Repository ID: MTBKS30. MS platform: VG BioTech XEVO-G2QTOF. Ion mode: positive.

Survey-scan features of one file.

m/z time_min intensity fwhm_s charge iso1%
186.987 8.92 2.1e2 3 - -
279.229 8.92 2.7e2 4 - -
158.986 8.92 1.2e2 1 - -
241.215 8.92 1.1e2 5 - -
355.104 8.93 1.6e2 2 - -
251.137 8.93 1.4e2 3 - -
178.989 8.93 1.2e2 2 - -
163.040 8.93 2.9e2 9 - -
171.148 8.93 2.0e2 4 - -
94.046 8.93 1.2e2 1 - -
297.239 8.94 1.5e2 4 - -
128.950 8.94 1.3e2 2 - -
151.034 8.94 1.2e2 1 - -
195.995 8.94 1.6e2 2 - -
281.243 8.95 1.8e2 2 - -
110.020 8.95 2.2e2 10 - -
381.079 8.95 1.3e2 2 - -
223.990 8.96 1.9e2 2 1 19
147.929 8.96 1.4e2 3 - -
224.162 8.97 1.3e2 2 - -
131.532 8.97 1.9e2 3 - -
94.045 8.97 1.3e2 1 - -
186.983 8.98 2.1e2 3 - -
169.976 8.98 1.3e2 3 - -
130.049 8.98 1.8e2 3 - -
186.958 8.98 1.1e2 3 - -
114.016 8.98 1.7e2 1 - -
251.143 8.98 1.5e2 1 - -
355.097 8.99 1.8e2 3 - -
101.070 8.99 1.2e2 3 - -
227.200 8.99 1.2e2 1 - -
163.037 9.00 3.5e2 4 - -
255.236 9.00 1.2e2 2 - -
224.169 9.00 1.2e2 2 - -
281.247 9.01 2.3e2 1 - -
223.988 9.02 2.4e2 4 - -
149.933 9.02 1.6e2 3 - -
110.020 9.02 2.3e2 6 - -
284.912 9.02 1.3e2 2 - -
182.961 9.02 1.3e2 2 - -
279.231 9.02 3.5e2 4 - -
297.244 9.02 2.4e2 2 - -
355.111 9.03 1.6e2 2 - -
186.980 9.03 2.7e2 7 - -
141.984 9.03 1.5e2 2 - -
112.519 9.04 3.3e2 4 - -
94.047 9.04 1.9e2 2 - -
355.102 9.04 1.4e2 3 - -
91.504 9.05 2.4e2 6 - -
335.202 9.05 1.7e2 1 - -
128.106 9.05 1.4e2 1 - -
148.062 9.05 1.4e2 3 - -
160.098 9.05 1.3e2 3 - -
188.960 9.05 1.2e2 2 - -
284.908 9.05 1.1e2 2 - -
130.046 9.05 2.0e2 3 - -
176.092 9.05 1.1e2 3 - -
156.990 9.06 1.6e2 4 - -
109.521 9.06 1.2e2 4 - -
190.955 9.09 1.3e2 3 - -
151.037 9.09 1.2e2 4 - -
158.985 9.09 1.2e2 3 - -
160.983 9.10 1.6e2 1 - -
102.032 9.10 1.5e2 1 - -
153.126 9.10 1.6e2 1 - -
224.160 9.10 1.3e2 3 - -
449.106 9.11 1.6e2 4 - -
284.329 9.11 1.6e2 3 - -
186.989 9.12 1.6e2 1 - -
478.304 9.12 1.5e2 2 - -
355.102 9.12 1.5e2 1 - -
171.146 9.12 1.4e2 2 - -
110.017 9.12 1.5e2 1 - -
148.061 9.12 1.2e2 1 - -
520.338 9.13 3.6e2 3 - -
449.111 9.13 1.5e2 2 - -
128.105 9.13 1.3e2 1 - -
478.294 9.13 1.1e2 2 - -
151.034 9.14 1.6e2 2 - -
149.931 9.14 1.4e2 2 - -
190.958 9.14 2.2e2 1 - -
140.995 9.14 1.8e2 2 - -
297.240 9.14 1.6e2 5 - -
111.526 9.14 1.4e2 2 - -
85.075 9.14 1.3e2 1 - -
186.962 9.14 1.2e2 2 - -
110.018 9.15 1.8e2 3 - -
279.235 9.15 1.8e2 3 - -
251.140 9.15 1.8e2 2 - -
101.070 9.15 1.2e2 3 - -
165.985 9.15 1.3e2 2 - -
182.962 9.15 1.3e2 6 - -
113.016 9.15 2.8e2 1 - -
147.929 9.15 1.4e2 3 - -
279.226 9.16 1.6e2 3 - -
163.037 9.16 3.3e2 3 - -
90.509 9.16 2.4e2 2 - -
355.101 9.16 1.7e2 2 - -
195.996 9.16 1.4e2 2 - -
148.059 9.17 1.4e2 2 - -
160.096 9.17 1.1e2 2 - -
141.985 9.17 1.9e2 3 - -
223.986 9.17 1.9e2 3 - -
149.021 9.17 1.1e2 3 - -
200.200 9.17 2.0e2 2 - -
213.180 9.17 1.2e2 2 - -
190.955 9.17 1.2e2 4 - -
94.044 9.18 1.7e2 2 - -
171.145 9.18 1.4e2 3 - -
132.531 9.18 1.3e2 3 - -
195.992 9.18 1.2e2 2 - -
255.236 9.19 1.2e2 2 - -
353.208 9.19 1.1e2 2 - -
253.213 9.19 1.1e2 2 - -
281.245 9.20 1.6e2 3 - -
182.961 9.20 1.2e2 2 - -
224.161 9.20 1.2e2 4 - -
156.994 9.21 1.2e2 6 - -
188.959 9.21 1.9e2 2 - -
142.123 9.22 2.9e2 5 1 17
449.117 9.22 1.7e2 4 - -
158.965 9.22 1.4e2 3 - -
156.990 9.23 1.7e2 4 - -
255.227 9.23 1.2e2 3 - -
224.166 9.23 1.8e2 3 - -
153.128 9.23 1.4e2 3 - -
281.251 9.23 1.4e2 7 - -
139.994 9.23 1.3e2 3 - -
148.061 9.26 1.4e2 6 - -
297.245 9.26 1.6e2 5 - -
255.232 9.27 1.6e2 3 - -
90.508 9.27 3.5e2 4 - -
128.103 9.27 1.2e2 1 - -
251.139 9.27 1.2e2 4 - -
182.960 9.28 1.4e2 1 - -
158.960 9.28 2.4e2 2 - -
327.073 9.28 1.2e2 1 - -
132.530 9.28 1.2e2 2 - -
163.039 9.29 4.0e2 10 - -
224.161 9.29 1.5e2 1 - -
190.954 9.29 1.2e2 2 - -
131.533 9.29 2.2e2 6 - -
449.108 9.29 2.0e2 3 - -
225.191 9.29 1.5e2 1 - -
91.503 9.29 2.2e2 6 - -
140.993 9.29 1.6e2 6 - -
109.519 9.29 1.2e2 1 - -
102.036 9.31 1.6e2 2 - -
160.983 9.31 1.4e2 5 - -
297.240 9.31 2.3e2 3 - -
110.019 9.31 1.9e2 1 - -
115.963 9.31 1.2e2 3 - -
147.931 9.32 1.7e2 1 - -
160.096 9.32 1.4e2 2 - -
520.336 9.32 2.5e2 2 1 47
158.963 9.32 2.3e2 2 - -
140.998 9.32 1.7e2 1 - -
224.160 9.32 1.7e2 1 - -
279.235 9.33 2.2e2 2 - -
224.165 9.33 1.6e2 2 - -
102.033 9.33 1.3e2 2 - -
171.147 9.33 2.1e2 1 - -
355.109 9.33 1.3e2 2 - -
255.227 9.34 1.7e2 2 - -
160.025 9.34 1.6e2 2 - -
163.037 9.35 3.5e2 3 - -
142.125 9.35 2.3e2 1 - -
94.045 9.35 1.7e2 3 - -
284.912 9.35 1.4e2 2 - -
182.959 9.35 1.4e2 3 - -
148.059 9.36 1.6e2 2 - -
153.130 9.36 1.4e2 2 - -
156.990 9.36 1.4e2 4 - -
132.530 9.36 1.3e2 3 - -
140.996 9.36 1.9e2 3 - -
223.990 9.37 2.2e2 3 - -
251.141 9.38 1.1e2 3 - -
110.021 9.38 2.3e2 2 - -
156.995 9.39 1.3e2 2 - -
195.993 9.39 1.7e2 1 - -
128.105 9.39 1.4e2 4 - -
355.103 9.39 1.4e2 2 - -
267.171 9.39 1.4e2 1 - -
115.964 9.39 1.2e2 2 - -
101.070 9.39 1.1e2 1 - -
186.981 9.40 3.8e2 4 - -
94.045 9.40 1.8e2 4 - -
279.235 9.40 1.3e2 4 - -
142.991 9.40 1.2e2 2 - -
163.040 9.40 3.6e2 5 - -
648.213 9.40 1.2e2 3 - -
91.507 9.41 2.2e2 5 - -
281.245 9.41 2.0e2 4 - -
141.983 9.41 2.0e2 4 - -
284.911 9.41 1.6e2 3 - -
188.959 9.43 1.7e2 4 - -
195.989 9.43 1.2e2 4 - -
140.998 9.44 2.0e2 4 - -
182.963 9.44 1.4e2 3 - -
190.957 9.45 1.9e2 1 - -
